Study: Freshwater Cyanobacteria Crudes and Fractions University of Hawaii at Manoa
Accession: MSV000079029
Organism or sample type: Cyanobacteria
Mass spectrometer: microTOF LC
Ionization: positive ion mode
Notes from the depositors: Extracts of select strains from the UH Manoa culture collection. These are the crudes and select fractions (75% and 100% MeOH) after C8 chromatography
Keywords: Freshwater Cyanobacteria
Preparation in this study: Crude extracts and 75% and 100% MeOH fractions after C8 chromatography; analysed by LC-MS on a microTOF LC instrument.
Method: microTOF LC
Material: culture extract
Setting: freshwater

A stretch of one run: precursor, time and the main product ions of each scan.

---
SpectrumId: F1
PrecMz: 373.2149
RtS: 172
masses: [216.073, 222.111, 223.062, 227.925, 229.928, 237.074, 243.871, 247.929, 270.974, 271.946, 284.152, 288.987, 289.110, 295.163, 297.116, 298.987, 307.001, 312.887, 317.995, 319.862, 338.398, 354.880]
heights: [67, 64, 73, 62, 80, 80, 75, 98, 84, 64, 73, 80, 82, 65, 62, 67, 78, 73, 100, 62, 69, 89]

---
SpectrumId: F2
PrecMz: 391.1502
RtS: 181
masses: [147.043, 175.028, 195.042, 207.952, 219.059, 223.034, 232.091, 251.920, 263.144, 280.970, 285.907, 290.897, 304.101, 307.086, 309.000, 319.133, 328.008, 331.945, 353.862, 353.958, 379.113, 389.226]
heights: [45, 45, 45, 54, 49, 62, 54, 46, 55, 52, 49, 55, 55, 84, 45, 67, 100, 46, 46, 65, 48, 54]

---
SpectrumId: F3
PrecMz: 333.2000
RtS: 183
masses: [194.908, 196.058, 205.871, 221.105, 222.900, 233.089, 241.102, 248.934, 255.871, 256.890, 263.151, 264.083, 265.878, 269.915, 270.104, 276.744, 289.063, 294.923, 325.139, 327.904, 330.912, 333.201]
heights: [22, 23, 26, 25, 24, 27, 25, 25, 30, 33, 26, 23, 42, 24, 25, 22, 22, 51, 30, 27, 27, 100]

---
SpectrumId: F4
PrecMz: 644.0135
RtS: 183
masses: [164.981, 240.133, 258.990, 259.072, 293.174, 324.898, 347.357, 370.125, 385.137, 401.195, 413.138, 420.477, 430.126, 439.283, 448.118, 464.251, 464.677, 480.460, 555.413, 630.199, 641.233, 644.013]
heights: [9, 12, 9, 10, 9, 10, 9, 9, 10, 12, 14, 11, 10, 10, 10, 11, 10, 9, 11, 9, 13, 100]

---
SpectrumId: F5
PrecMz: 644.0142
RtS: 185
masses: [264.974, 323.134, 323.842, 341.890, 361.202, 378.399, 384.387, 392.099, 409.144, 414.785, 428.871, 465.035, 475.485, 483.777, 498.568, 506.069, 507.920, 534.565, 539.840, 592.068, 602.021, 644.013]
heights: [23, 21, 13, 13, 13, 13, 13, 13, 14, 14, 13, 14, 13, 12, 13, 13, 17, 13, 15, 13, 29, 100]

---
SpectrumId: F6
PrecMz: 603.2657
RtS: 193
masses: [180.099, 257.134, 280.167, 291.136, 325.150, 328.123, 349.177, 383.812, 389.843, 393.210, 415.156, 416.162, 429.174, 440.112, 460.263, 475.249, 482.572, 483.413, 484.928, 601.248, 601.379, 603.264]
heights: [10, 10, 11, 10, 10, 10, 12, 11, 13, 10, 28, 15, 10, 10, 10, 12, 12, 13, 10, 24, 15, 100]

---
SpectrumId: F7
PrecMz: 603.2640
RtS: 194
masses: [235.121, 261.101, 262.111, 295.148, 297.105, 301.123, 351.116, 354.318, 390.359, 399.199, 415.161, 429.169, 445.150, 470.146, 482.208, 486.501, 492.212, 529.375, 542.761, 559.123, 601.253, 603.265]
heights: [8, 9, 8, 8, 8, 8, 8, 8, 12, 11, 13, 20, 14, 10, 9, 8, 9, 8, 9, 8, 33, 100]

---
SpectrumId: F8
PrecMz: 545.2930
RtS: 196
masses: [182.132, 185.069, 234.916, 246.896, 247.127, 250.082, 267.971, 270.146, 279.125, 282.920, 329.904, 343.176, 378.072, 390.832, 398.346, 400.844, 405.721, 420.726, 428.845, 542.969, 543.280, 545.297]
heights: [6, 6, 6, 6, 7, 6, 7, 7, 7, 9, 6, 7, 7, 7, 6, 7, 7, 7, 14, 7, 66, 100]

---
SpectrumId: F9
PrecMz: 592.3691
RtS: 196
masses: [263.120, 267.887, 288.066, 290.050, 302.203, 304.190, 311.065, 345.032, 364.858, 389.025, 405.179, 430.170, 464.250, 465.250, 469.289, 477.224, 477.809, 542.123, 546.108, 589.287, 590.296, 592.373]
heights: [10, 12, 10, 10, 35, 10, 15, 10, 10, 11, 12, 16, 100, 22, 10, 10, 15, 10, 14, 55, 20, 32]

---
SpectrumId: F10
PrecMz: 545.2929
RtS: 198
masses: [231.102, 231.829, 239.984, 240.063, 246.106, 260.058, 278.124, 290.093, 309.100, 320.142, 322.135, 329.090, 353.982, 354.834, 378.048, 392.819, 398.219, 410.163, 431.343, 488.401, 543.276, 545.295]
heights: [8, 6, 7, 9, 6, 7, 9, 8, 6, 7, 7, 6, 7, 6, 7, 7, 6, 7, 8, 6, 32, 100]

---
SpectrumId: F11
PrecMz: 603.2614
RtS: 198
masses: [270.114, 304.156, 309.083, 319.190, 325.657, 334.342, 362.827, 387.141, 399.034, 415.159, 416.156, 427.091, 429.173, 430.172, 432.443, 443.185, 445.145, 478.259, 489.303, 516.177, 601.245, 603.264]
heights: [3, 4, 3, 3, 3, 3, 4, 4, 3, 21, 3, 3, 14, 5, 4, 3, 4, 5, 4, 3, 4, 100]

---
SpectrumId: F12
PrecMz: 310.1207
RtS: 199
masses: [191.074, 195.029, 197.050, 201.007, 205.039, 209.051, 210.062, 221.912, 223.087, 227.060, 231.056, 232.074, 232.256, 234.916, 245.067, 246.146, 263.085, 267.085, 286.126, 293.059, 294.929, 308.116]
heights: [24, 29, 30, 20, 24, 39, 21, 22, 33, 100, 42, 31, 25, 20, 50, 25, 62, 23, 21, 34, 21, 21]

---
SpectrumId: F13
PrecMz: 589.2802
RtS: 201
masses: [211.098, 212.112, 271.130, 272.135, 281.130, 303.116, 332.038, 350.119, 373.193, 375.083, 379.181, 385.976, 400.959, 401.182, 429.176, 434.407, 443.542, 447.188, 461.467, 499.095, 587.266, 589.284]
heights: [9, 9, 8, 17, 10, 8, 7, 8, 9, 8, 7, 7, 7, 16, 12, 8, 7, 8, 7, 8, 19, 100]

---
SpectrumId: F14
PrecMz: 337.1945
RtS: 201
masses: [147.120, 203.063, 211.071, 221.118, 222.225, 241.934, 259.892, 265.109, 276.182, 276.907, 277.143, 278.912, 279.162, 292.985, 294.920, 296.928, 312.937, 319.186, 320.189, 331.214, 335.177, 337.198]
heights: [25, 26, 23, 43, 22, 22, 26, 22, 29, 35, 22, 25, 92, 28, 42, 22, 54, 41, 25, 51, 75, 100]

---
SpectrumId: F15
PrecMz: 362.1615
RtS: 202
masses: [165.096, 198.098, 219.057, 230.076, 234.906, 271.112, 272.125, 274.121, 277.837, 290.894, 293.982, 307.152, 311.887, 313.194, 317.132, 318.143, 325.170, 326.170, 328.100, 343.181, 346.668, 353.167]
heights: [26, 29, 26, 26, 26, 29, 80, 26, 25, 50, 30, 45, 30, 25, 27, 25, 25, 27, 26, 26, 32, 100]

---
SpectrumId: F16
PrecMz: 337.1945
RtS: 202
masses: [181.084, 186.076, 201.052, 204.055, 237.110, 239.085, 249.951, 250.959, 252.936, 253.074, 256.976, 263.072, 276.913, 279.158, 280.162, 294.906, 296.923, 313.047, 318.174, 319.187, 335.184, 337.198]
heights: [21, 16, 19, 16, 20, 21, 19, 16, 16, 18, 25, 18, 16, 51, 21, 25, 28, 17, 16, 22, 44, 100]

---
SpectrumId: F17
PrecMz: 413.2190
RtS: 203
masses: [201.052, 214.987, 221.058, 256.146, 257.178, 263.886, 277.094, 290.864, 310.908, 317.143, 327.251, 331.218, 334.870, 337.165, 349.171, 353.874, 370.891, 371.192, 381.188, 382.195, 385.350, 404.412]
heights: [60, 55, 57, 53, 55, 53, 71, 55, 67, 76, 55, 62, 57, 64, 76, 83, 81, 67, 100, 57, 62, 57]

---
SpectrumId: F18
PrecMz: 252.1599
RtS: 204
masses: [168.918, 182.020, 184.982, 196.102, 196.916, 198.924, 203.000, 215.043, 216.047, 217.039, 218.041, 227.035, 234.955, 235.996, 237.915, 237.995, 252.163]
heights: [17, 14, 15, 16, 20, 17, 6, 14, 20, 11, 22, 16, 36, 100, 7, 52, 21]

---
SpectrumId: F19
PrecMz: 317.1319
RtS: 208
masses: [157.095, 163.055, 190.053, 203.042, 210.053, 212.871, 214.959, 227.061, 228.059, 232.095, 241.060, 243.165, 245.071, 247.085, 249.062, 251.020, 257.102, 260.048, 263.086, 268.096, 268.953, 308.116]
heights: [19, 20, 21, 22, 48, 24, 18, 96, 40, 25, 23, 19, 100, 24, 20, 21, 24, 26, 24, 20, 22, 22]

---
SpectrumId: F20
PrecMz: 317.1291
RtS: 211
masses: [171.033, 173.035, 175.045, 191.074, 193.062, 201.052, 209.049, 227.061, 231.102, 232.081, 238.220, 245.074, 246.074, 249.145, 259.072, 261.015, 263.089, 268.075, 294.124, 296.918, 305.050, 307.009]
heights: [11, 11, 11, 16, 10, 20, 21, 57, 11, 17, 12, 100, 14, 11, 12, 11, 43, 11, 14, 13, 11, 11]

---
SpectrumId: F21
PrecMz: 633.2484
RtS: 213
masses: [162.079, 245.076, 304.090, 324.680, 332.096, 343.861, 345.048, 363.763, 386.314, 389.868, 428.898, 445.145, 463.142, 465.045, 480.218, 531.160, 536.645, 593.869, 607.304, 627.274, 631.276, 633.253]
heights: [22, 36, 21, 20, 21, 25, 18, 19, 19, 22, 20, 51, 23, 18, 21, 18, 22, 19, 19, 19, 35, 100]

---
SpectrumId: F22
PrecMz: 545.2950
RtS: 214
masses: [138.034, 221.921, 224.092, 272.132, 273.129, 281.136, 297.105, 311.065, 311.178, 316.156, 370.898, 374.128, 431.186, 442.429, 456.360, 477.246, 477.990, 500.434, 527.273, 542.278, 543.282, 545.294]
heights: [2, 2, 2, 4, 2, 2, 2, 2, 2, 2, 2, 2, 4, 2, 2, 2, 2, 2, 2, 3, 22, 100]

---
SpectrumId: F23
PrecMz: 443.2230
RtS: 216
masses: [177.095, 207.099, 211.043, 219.034, 229.081, 244.040, 264.134, 266.086, 303.368, 335.135, 341.167, 347.089, 351.169, 358.795, 361.137, 381.187, 382.174, 385.187, 405.195, 413.214, 418.728, 443.225]
heights: [9, 7, 5, 6, 7, 6, 7, 7, 6, 8, 7, 6, 11, 5, 6, 21, 6, 6, 6, 21, 8, 100]

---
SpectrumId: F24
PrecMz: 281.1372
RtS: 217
masses: [154.066, 167.108, 182.063, 189.053, 195.075, 206.887, 209.063, 210.088, 214.083, 219.025, 222.140, 233.901, 243.060, 246.076, 255.107, 259.123, 261.074, 263.141, 270.142, 272.130, 273.119, 277.912]
heights: [58, 60, 62, 56, 65, 54, 87, 52, 67, 50, 69, 62, 62, 63, 69, 62, 54, 85, 56, 54, 100, 67]

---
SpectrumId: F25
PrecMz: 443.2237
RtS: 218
masses: [177.090, 213.113, 235.904, 256.136, 258.139, 262.035, 307.154, 313.973, 317.075, 344.370, 349.162, 351.175, 361.202, 381.188, 382.191, 383.205, 384.204, 413.210, 414.218, 415.837, 441.209, 443.222]
heights: [6, 6, 5, 4, 4, 4, 5, 6, 4, 5, 5, 13, 4, 23, 8, 9, 5, 17, 11, 5, 6, 100]

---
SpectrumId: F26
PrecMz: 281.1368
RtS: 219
masses: [171.930, 186.938, 193.948, 197.023, 198.987, 208.145, 209.082, 210.062, 215.193, 219.176, 231.090, 239.935, 242.942, 246.156, 261.108, 263.037, 263.108, 265.057, 272.126, 274.148, 275.040, 278.188]
heights: [46, 43, 43, 41, 51, 54, 61, 62, 44, 90, 61, 82, 44, 43, 56, 51, 49, 43, 100, 54, 56, 57]

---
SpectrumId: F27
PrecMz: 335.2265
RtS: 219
masses: [198.134, 218.884, 227.071, 232.937, 245.876, 247.057, 258.899, 261.108, 263.122, 265.078, 276.915, 277.795, 279.167, 290.897, 297.138, 312.932, 313.882, 314.925, 331.086, 331.214, 333.201, 335.222]
heights: [22, 24, 29, 22, 24, 25, 42, 29, 26, 29, 33, 24, 32, 27, 26, 72, 22, 25, 23, 30, 47, 100]

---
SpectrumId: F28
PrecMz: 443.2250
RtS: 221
masses: [174.093, 177.094, 207.097, 246.086, 263.120, 271.079, 337.164, 343.176, 349.162, 351.175, 366.016, 370.180, 377.123, 381.187, 382.185, 383.200, 397.838, 411.206, 413.213, 414.215, 431.211, 443.221]
heights: [2, 6, 3, 2, 2, 2, 3, 3, 3, 2, 2, 3, 2, 17, 4, 9, 3, 3, 19, 3, 2, 100]

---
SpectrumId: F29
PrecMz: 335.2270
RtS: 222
masses: [183.054, 200.077, 242.003, 243.095, 245.087, 247.137, 256.966, 257.126, 267.178, 271.058, 279.157, 289.130, 290.908, 293.119, 294.102, 294.918, 295.922, 313.217, 315.160, 332.224, 333.171, 335.231]
heights: [9, 11, 9, 9, 14, 10, 12, 10, 8, 10, 9, 11, 14, 9, 14, 22, 9, 8, 8, 13, 20, 100]

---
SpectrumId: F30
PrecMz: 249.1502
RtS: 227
masses: [163.006, 181.084, 185.919, 197.238, 201.043, 204.137, 208.845, 209.103, 211.988, 215.034, 216.045, 231.094, 234.975, 235.994, 237.257, 237.994]
heights: [21, 12, 13, 38, 21, 13, 8, 24, 11, 20, 6, 12, 19, 100, 8, 11]

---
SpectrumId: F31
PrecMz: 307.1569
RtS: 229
masses: [161.139, 187.121, 188.116, 197.041, 203.146, 205.158, 209.093, 218.884, 219.178, 220.182, 221.183, 222.178, 240.904, 249.076, 249.152, 250.102, 261.128, 269.141, 278.890, 278.976, 287.936, 297.072]
heights: [5, 7, 5, 4, 32, 6, 4, 5, 100, 15, 4, 4, 5, 4, 4, 5, 5, 4, 5, 4, 5, 4]

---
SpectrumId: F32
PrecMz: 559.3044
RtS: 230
masses: [252.117, 271.097, 280.127, 281.130, 295.158, 323.188, 334.890, 339.153, 341.160, 386.001, 394.665, 413.682, 415.226, 429.175, 450.510, 461.194, 532.048, 542.316, 543.148, 549.011, 557.303, 559.308]
heights: [11, 9, 9, 13, 9, 9, 8, 9, 11, 8, 8, 8, 8, 8, 11, 11, 9, 9, 9, 9, 13, 100]

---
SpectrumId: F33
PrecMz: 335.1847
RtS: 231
masses: [204.027, 213.071, 225.085, 230.995, 235.131, 236.874, 241.072, 271.111, 275.128, 276.906, 277.144, 279.122, 279.193, 293.086, 294.922, 295.196, 301.793, 304.101, 317.172, 317.947, 333.181, 335.187]
heights: [10, 10, 10, 11, 11, 10, 10, 10, 9, 10, 42, 12, 16, 10, 13, 13, 10, 10, 19, 17, 13, 100]

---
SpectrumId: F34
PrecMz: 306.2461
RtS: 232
masses: [203.144, 219.177, 220.182]
heights: [21, 100, 14]

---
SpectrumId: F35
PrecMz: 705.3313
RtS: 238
masses: [249.075, 272.140, 279.114, 286.155, 386.151, 392.730, 414.175, 422.113, 473.194, 475.874, 488.204, 497.715, 520.248, 543.289, 544.276, 567.112, 591.221, 609.166, 644.004, 702.381, 703.375, 705.332]
heights: [6, 5, 4, 6, 5, 6, 6, 4, 6, 5, 5, 4, 5, 8, 7, 6, 5, 5, 5, 17, 7, 100]

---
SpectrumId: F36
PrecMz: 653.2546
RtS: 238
masses: [300.989, 309.242, 335.200, 353.197, 375.038, 375.651, 392.692, 413.099, 469.154, 481.690, 485.180, 491.717, 505.180, 591.214, 592.225, 609.229, 611.240, 617.247, 634.330, 635.246, 651.222, 653.257]
heights: [20, 35, 27, 20, 18, 19, 23, 18, 21, 20, 23, 18, 19, 46, 29, 81, 29, 18, 19, 67, 25, 100]

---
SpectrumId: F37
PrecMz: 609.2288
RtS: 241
masses: [246.961, 264.974, 282.984, 291.166, 300.993, 309.176, 327.186, 591.217, 592.220, 593.217, 609.228]
heights: [5, 12, 16, 8, 12, 11, 6, 100, 32, 7, 58]

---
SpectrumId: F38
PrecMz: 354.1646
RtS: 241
masses: [152.984, 199.032, 217.039, 228.074, 229.062, 230.056, 236.109, 253.125, 261.032, 264.133, 271.132, 293.057, 294.069, 307.183, 309.188, 311.079, 313.217, 321.052, 341.170, 345.156, 345.658, 346.170]
heights: [15, 16, 30, 21, 16, 17, 23, 16, 31, 100, 20, 21, 21, 18, 16, 24, 21, 18, 17, 67, 50, 29]

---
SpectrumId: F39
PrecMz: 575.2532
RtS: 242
masses: [249.005, 341.051, 349.235, 350.241, 459.236, 459.740, 573.317, 575.255]
heights: [4, 6, 100, 24, 8, 6, 6, 16]

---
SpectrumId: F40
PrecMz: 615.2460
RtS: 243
masses: [266.970, 270.992, 286.982, 302.998, 307.135, 309.182, 313.167, 327.188, 345.021, 372.992, 591.221, 592.212, 593.218, 594.221, 595.216, 596.215, 597.225, 609.229, 611.227, 612.230, 613.224, 615.245]
heights: [2, 9, 2, 3, 2, 2, 2, 3, 3, 2, 6, 6, 3, 4, 6, 3, 3, 4, 3, 3, 13, 100]

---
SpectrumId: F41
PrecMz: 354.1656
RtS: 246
masses: [217.041, 219.055, 228.061, 233.034, 237.062, 261.028, 264.133, 265.133, 272.132, 275.047, 291.165, 293.057, 294.062, 309.175, 310.179, 311.068, 325.171, 327.185, 336.149, 345.158, 345.659, 346.159]
heights: [12, 29, 71, 11, 16, 15, 100, 16, 24, 13, 20, 96, 26, 29, 14, 55, 10, 19, 16, 91, 41, 22]

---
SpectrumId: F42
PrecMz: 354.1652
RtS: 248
masses: [201.009, 219.056, 228.063, 237.070, 243.109, 263.130, 264.134, 272.129, 273.132, 275.052, 291.162, 293.057, 307.158, 308.170, 309.177, 311.062, 311.196, 325.172, 327.180, 343.182, 345.159, 345.657]
heights: [15, 20, 50, 26, 18, 17, 54, 100, 15, 24, 17, 46, 33, 20, 19, 35, 15, 55, 17, 45, 90, 64]

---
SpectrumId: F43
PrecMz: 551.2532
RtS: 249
masses: [223.206, 238.072, 251.204, 252.203, 272.151, 276.129, 291.165, 295.150, 315.839, 325.230, 326.244, 334.085, 334.213, 341.173, 343.188, 404.233, 459.217, 492.254, 494.676, 526.314, 536.621, 551.258]
heights: [48, 16, 71, 50, 16, 17, 25, 16, 16, 44, 27, 16, 16, 16, 22, 16, 16, 17, 18, 17, 25, 100]

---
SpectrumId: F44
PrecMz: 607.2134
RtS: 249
masses: [228.951, 246.962, 264.971, 282.981, 300.995, 307.161, 308.166, 325.172, 326.178, 343.181, 344.185, 357.026, 381.198, 479.161, 505.184, 547.187, 571.194, 589.203, 590.206, 591.214, 592.216, 607.213]
heights: [1, 2, 5, 5, 3, 7, 2, 13, 2, 18, 3, 1, 3, 2, 1, 2, 1, 3, 1, 3, 1, 100]

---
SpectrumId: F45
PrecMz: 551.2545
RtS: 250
masses: [223.208, 224.208, 233.196, 251.205, 272.149, 274.142, 275.054, 281.130, 290.832, 303.179, 325.161, 325.239, 345.161, 353.214, 370.677, 396.085, 434.194, 440.433, 454.279, 466.217, 548.959, 549.292]
heights: [35, 17, 34, 100, 20, 14, 22, 26, 16, 15, 20, 53, 15, 15, 15, 19, 20, 15, 18, 17, 14, 25]

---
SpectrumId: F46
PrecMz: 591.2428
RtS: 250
masses: [291.189, 309.192, 327.206, 365.232, 366.235, 493.284, 573.230, 591.237]
heights: [5, 6, 9, 100, 24, 4, 6, 20]

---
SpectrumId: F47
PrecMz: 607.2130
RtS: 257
masses: [264.975, 272.134, 291.163, 293.059, 300.994, 307.157, 309.178, 311.094, 323.154, 325.173, 341.166, 343.174, 344.192, 349.237, 353.165, 353.659, 381.198, 545.263, 547.195, 559.247, 560.240, 607.211]
heights: [14, 15, 18, 22, 16, 17, 32, 16, 18, 49, 27, 57, 19, 14, 26, 16, 21, 29, 17, 82, 21, 100]

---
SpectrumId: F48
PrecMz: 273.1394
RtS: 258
masses: [152.992, 155.017, 158.994, 170.995, 177.016, 194.997, 209.010, 210.088, 215.039, 231.092, 232.091, 233.031, 235.097, 241.108, 242.122, 245.109, 253.115, 257.099, 259.127, 260.120, 262.934, 273.140]
heights: [31, 42, 31, 42, 31, 41, 38, 35, 32, 52, 32, 37, 39, 100, 33, 63, 32, 39, 81, 34, 33, 37]

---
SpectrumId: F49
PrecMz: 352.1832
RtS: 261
masses: [199.065, 212.109, 216.908, 239.111, 240.087, 249.085, 254.110, 258.129, 272.130, 286.137, 290.110, 291.144, 304.190, 307.162, 308.168, 325.174, 338.879, 341.152, 343.182, 344.184, 349.203, 350.176]
heights: [20, 18, 18, 17, 18, 16, 18, 18, 100, 17, 22, 22, 16, 28, 20, 54, 20, 16, 55, 18, 29, 25]

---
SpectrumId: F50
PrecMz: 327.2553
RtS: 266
masses: [147.987, 153.134, 174.001, 193.026, 197.990, 206.933, 208.937, 210.099, 217.199, 218.208, 221.162, 235.205, 241.111, 245.896, 249.024, 264.155, 272.877, 277.115, 299.847, 309.254, 310.250, 321.036]
heights: [13, 10, 8, 15, 8, 15, 12, 14, 100, 13, 10, 33, 9, 14, 15, 9, 8, 10, 13, 17, 18, 12]

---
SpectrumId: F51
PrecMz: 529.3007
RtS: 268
masses: [264.134, 272.130, 527.284, 529.300]
heights: [9, 6, 89, 100]

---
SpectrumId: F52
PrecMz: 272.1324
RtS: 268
masses: [133.010, 152.992, 167.039, 185.060, 191.030, 195.024, 199.068, 202.065, 205.039, 206.878, 213.072, 219.025, 223.101, 228.108, 233.901, 237.100, 241.086, 243.064, 245.100, 255.102, 269.116, 272.131]
heights: [47, 49, 47, 51, 35, 37, 34, 43, 48, 37, 37, 63, 42, 42, 49, 43, 49, 37, 35, 43, 80, 100]

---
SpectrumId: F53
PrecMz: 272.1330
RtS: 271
masses: [158.986, 167.046, 185.056, 193.055, 209.047, 213.094, 217.091, 221.071, 223.203, 225.119, 229.083, 231.089, 231.267, 235.109, 237.098, 243.118, 245.099, 255.092, 261.146, 263.132, 269.112, 272.132]
heights: [10, 10, 12, 14, 11, 12, 16, 14, 33, 11, 12, 15, 11, 18, 12, 15, 11, 26, 11, 24, 13, 100]

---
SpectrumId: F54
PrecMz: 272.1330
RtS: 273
masses: [135.054, 185.046, 192.106, 195.077, 199.059, 201.082, 203.065, 212.824, 217.073, 223.205, 225.036, 233.036, 233.194, 235.110, 237.081, 247.129, 251.203, 254.127, 255.096, 261.155, 263.048, 272.131]
heights: [7, 12, 8, 11, 7, 7, 14, 7, 13, 25, 8, 10, 11, 10, 20, 19, 13, 9, 31, 8, 11, 100]

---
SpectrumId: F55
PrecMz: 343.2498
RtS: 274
masses: [155.104, 201.043, 221.089, 223.212, 224.216, 226.110, 229.091, 230.085, 233.190, 234.926, 237.067, 240.133, 251.101, 251.201, 272.102, 287.093, 293.054, 313.668, 318.189, 325.238, 333.072, 341.275]
heights: [23, 30, 29, 33, 22, 35, 23, 28, 23, 23, 41, 24, 26, 97, 88, 23, 27, 23, 23, 100, 23, 30]

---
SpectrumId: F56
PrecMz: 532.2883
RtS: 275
masses: [271.142, 272.130, 279.139, 329.193, 341.142, 343.180, 367.205, 527.277, 528.287, 529.291, 530.294]
heights: [8, 37, 38, 6, 5, 7, 5, 7, 54, 100, 20]

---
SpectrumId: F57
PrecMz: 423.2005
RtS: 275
masses: [210.053, 219.056, 228.061, 249.064, 263.124, 272.128, 281.132, 290.089, 291.143, 299.108, 309.169, 309.242, 323.067, 324.133, 325.174, 327.180, 331.228, 336.154, 343.181, 344.166, 345.160, 381.077]
heights: [15, 16, 62, 14, 23, 100, 16, 17, 16, 19, 34, 16, 17, 15, 27, 37, 41, 67, 32, 22, 24, 14]

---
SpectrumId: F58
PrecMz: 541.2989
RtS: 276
masses: [224.082, 237.117, 257.147, 272.131, 273.102, 279.138, 325.169, 343.179, 344.152, 365.233, 375.034, 425.012, 442.155, 443.187, 467.250, 477.544, 479.265, 520.335, 521.329, 538.333, 539.217, 541.300]
heights: [1, 1, 1, 3, 2, 1, 1, 2, 1, 3, 1, 1, 1, 1, 1, 1, 1, 1, 1, 1, 4, 100]

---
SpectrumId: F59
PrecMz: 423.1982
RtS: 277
masses: [199.067, 209.068, 210.054, 218.089, 219.053, 235.092, 264.131, 272.124, 279.040, 279.130, 290.091, 291.161, 307.157, 309.174, 311.067, 313.205, 327.177, 331.217, 336.154, 341.160, 343.185, 416.209]
heights: [27, 26, 25, 21, 100, 26, 29, 43, 21, 22, 21, 22, 30, 24, 22, 41, 22, 27, 46, 25, 55, 26]

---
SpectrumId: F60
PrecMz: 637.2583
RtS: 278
masses: [182.999, 264.975, 282.983, 300.993, 319.193, 337.206, 355.220, 375.029, 559.226, 601.239, 619.248, 620.251, 621.248, 635.243, 637.256]
heights: [4, 10, 19, 10, 13, 17, 6, 5, 7, 5, 100, 39, 10, 19, 79]

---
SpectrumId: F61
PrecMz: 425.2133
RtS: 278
masses: [154.090, 213.069, 219.053, 220.055, 228.061, 254.085, 257.106, 272.130, 279.143, 291.166, 305.142, 309.180, 321.072, 323.154, 328.190, 336.157, 336.665, 343.181, 349.094, 351.217, 359.242, 423.250]
heights: [36, 40, 78, 46, 62, 34, 34, 55, 45, 47, 36, 49, 40, 45, 43, 39, 75, 100, 51, 43, 51, 36]

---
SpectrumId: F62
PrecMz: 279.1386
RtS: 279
masses: [175.053, 185.069, 195.077, 197.068, 198.062, 211.071, 217.086, 223.078, 223.205, 227.064, 229.016, 229.087, 236.198, 236.943, 237.198, 242.124, 243.104, 244.150, 260.120, 270.125, 277.178, 279.135]
heights: [64, 36, 68, 43, 36, 61, 35, 60, 75, 40, 41, 33, 39, 41, 43, 92, 47, 45, 39, 36, 55, 100]

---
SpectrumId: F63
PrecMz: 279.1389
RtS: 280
masses: [180.921, 195.077, 201.086, 202.065, 206.090, 212.100, 213.080, 221.124, 223.213, 227.031, 231.092, 233.036, 233.116, 236.109, 237.100, 238.082, 255.086, 267.111, 269.113, 273.114, 277.186, 279.137]
heights: [13, 14, 15, 13, 19, 14, 18, 15, 20, 21, 13, 14, 19, 14, 15, 14, 16, 14, 14, 14, 53, 100]
